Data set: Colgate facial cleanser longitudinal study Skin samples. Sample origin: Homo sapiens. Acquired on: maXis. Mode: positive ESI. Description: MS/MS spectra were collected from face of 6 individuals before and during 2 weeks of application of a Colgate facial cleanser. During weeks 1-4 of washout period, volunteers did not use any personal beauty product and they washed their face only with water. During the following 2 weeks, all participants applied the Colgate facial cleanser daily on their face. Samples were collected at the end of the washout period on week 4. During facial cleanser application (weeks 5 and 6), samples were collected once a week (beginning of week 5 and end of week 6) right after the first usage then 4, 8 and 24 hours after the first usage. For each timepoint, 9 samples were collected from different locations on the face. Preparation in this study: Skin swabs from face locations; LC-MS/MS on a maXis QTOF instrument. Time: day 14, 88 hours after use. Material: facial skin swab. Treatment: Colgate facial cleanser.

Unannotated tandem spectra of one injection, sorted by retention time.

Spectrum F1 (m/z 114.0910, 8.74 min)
76.179 ... 4
114.091 ... 100

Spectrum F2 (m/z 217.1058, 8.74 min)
173.064 ... 12
198.091 ... 10
201.031 ... 18
215.128 ... 15
217.109 ... 100

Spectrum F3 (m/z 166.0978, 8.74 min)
120.078 ... 17
121.074 ... 15
166.095 ... 100

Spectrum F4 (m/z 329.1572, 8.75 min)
195.173 ... 14
207.124 ... 26
240.103 ... 11
255.091 ... 22
276.263 ... 20
286.274 ... 13
313.269 ... 3
314.206 ... 6
327.128 ... 11
327.175 ... 17
327.207 ... 7
327.267 ... 15
329.159 ... 100

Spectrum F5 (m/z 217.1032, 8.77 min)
82.937 ... 11
174.952 ... 17
217.102 ... 100

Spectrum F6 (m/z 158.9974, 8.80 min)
137.986 ... 18
141.936 ... 13
158.996 ... 100

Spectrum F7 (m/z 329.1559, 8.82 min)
137.094 ... 65
207.122 ... 73
209.116 ... 100
232.138 ... 72
244.949 ... 63
255.122 ... 85
258.248 ... 72
266.251 ... 60
269.339 ... 53
270.280 ... 49
286.899 ... 53
327.123 ... 60
327.252 ... 51

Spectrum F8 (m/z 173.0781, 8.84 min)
130.060 ... 17
131.931 ... 19
132.006 ... 5
149.937 ... 11
173.079 ... 100

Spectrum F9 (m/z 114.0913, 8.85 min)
113.070 ... 6
113.967 ... 30
114.055 ... 10
114.091 ... 100

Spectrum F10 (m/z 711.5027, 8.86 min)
119.081 ... 7
167.063 ... 6
175.094 ... 6
197.073 ... 5
207.124 ... 8
225.082 ... 4
227.122 ... 5
231.175 ... 6
297.288 ... 5
311.299 ... 7
333.222 ... 4
337.099 ... 6
338.093 ... 6
338.188 ... 4
342.044 ... 5
343.176 ... 6
347.867 ... 5
349.256 ... 5
358.984 ... 8
365.284 ... 5
445.256 ... 6
455.295 ... 5
457.353 ... 4
527.342 ... 5
561.353 ... 4
582.013 ... 6
593.459 ... 5
620.362 ... 5
644.019 ... 6
668.570 ... 5
690.676 ... 7
692.561 ... 6
709.249 ... 5
709.536 ... 6
709.629 ... 6
711.501 ... 100

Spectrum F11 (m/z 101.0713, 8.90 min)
100.075 ... 21
100.950 ... 71
101.071 ... 100
101.116 ... 16

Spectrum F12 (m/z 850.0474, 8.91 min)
87.044 ... 5
171.144 ... 5
175.992 ... 8
267.007 ... 4
271.935 ... 6
281.046 ... 5
295.269 ... 5
299.927 ... 9
317.943 ... 4
329.168 ... 5
337.095 ... 5
347.981 ... 6
367.239 ... 5
392.010 ... 5
415.033 ... 6
429.111 ... 5
505.326 ... 5
523.960 ... 10
543.956 ... 15
545.984 ... 6
563.962 ... 6
565.963 ... 4
567.374 ... 6
634.381 ... 6
675.981 ... 18
676.453 ... 6
677.002 ... 4
696.007 ... 5
807.524 ... 5
808.001 ... 100
808.906 ... 4
809.002 ... 22
846.597 ... 5
847.388 ... 6
847.612 ... 20
850.046 ... 60
